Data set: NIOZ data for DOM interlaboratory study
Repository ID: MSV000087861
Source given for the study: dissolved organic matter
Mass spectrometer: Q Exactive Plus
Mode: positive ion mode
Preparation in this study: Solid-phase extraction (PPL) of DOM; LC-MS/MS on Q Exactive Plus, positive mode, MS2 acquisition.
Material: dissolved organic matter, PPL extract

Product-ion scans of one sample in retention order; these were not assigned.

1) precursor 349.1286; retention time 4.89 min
strong (>30%): 201.0913 215.1057 229.0847 229.1208 243.1010 257.1164 271.0984 285.1125 288.1363 289.1104 303.1242 317.1091 331.1188 331.1588

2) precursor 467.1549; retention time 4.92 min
strong (>30%): 83.0495 255.1019 269.1173 283.0970 301.1070 343.1197 357.1340 361.1288 371.1112 389.1223 407.1356 435.1264 449.1396 449.1940

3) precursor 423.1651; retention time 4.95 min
strong (>30%): 405.1606 423.1688
medium (5-30%): 120.0813 176.0923 271.0965 285.1129 299.1277 327.1237 331.1152 345.1346 359.1542 377.1682 387.1443 391.1487

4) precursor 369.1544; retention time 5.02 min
strong (>30%): 189.0911 203.0702 203.1062 213.0917 217.0850 231.1012 245.0801 245.1157 273.1123 351.1451 369.1530
medium (5-30%): 187.1118 219.1008 291.0872

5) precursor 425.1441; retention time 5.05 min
strong (>30%): 173.0962 215.1070 241.0865 241.1234 255.1017 301.1079 319.1188 329.1014 329.1405 347.1094 361.1286 375.1066 393.1172 407.1271

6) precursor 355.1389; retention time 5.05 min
strong (>30%): 161.0964 173.0963 175.0757 189.0912 203.1067 217.0854 231.1017 249.1094 259.0963 277.1077 291.1234 319.1173 323.1251 337.1300

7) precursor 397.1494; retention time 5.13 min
strong (>30%): 273.1122 397.1479
medium (5-30%): 213.0911 231.1014 245.1173 255.1015 259.0957 301.1072 319.1196 333.1330 337.1343 347.1124 365.1241 379.1378

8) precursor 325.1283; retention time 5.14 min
strong (>30%): 219.1009 325.1265
medium (5-30%): 159.0807 187.0756 191.1066 201.0910 205.0852 229.0863 233.1158 247.0948 261.1116 265.1033 279.1204 307.1180

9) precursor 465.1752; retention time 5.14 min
strong (>30%): 465.1811
medium (5-30%): 83.0497 109.0651 227.1070 281.1175 327.1213 341.1383 369.1337 387.1476 415.1430 429.1541 433.1609 447.1218 447.1728

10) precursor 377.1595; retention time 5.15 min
strong (>30%): 377.1633
medium (5-30%): 215.1064 243.1005 257.1170 271.0974 271.1311 285.1128 299.1287 313.1437 331.1168 331.1558 341.1381 345.1439 359.1527

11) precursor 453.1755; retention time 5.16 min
strong (>30%): 83.0496 109.0651 255.1011 257.1180 297.1122 315.1244 347.1158 357.1337 375.1495 389.1615 393.1163 417.1561 421.1573 435.1772

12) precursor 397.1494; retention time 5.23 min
strong (>30%): 319.1188 365.1270 397.1474
medium (5-30%): 173.0964 185.0960 213.0911 231.1010 255.1019 259.0969 273.1126 301.1071 333.1382 347.1156 379.1398
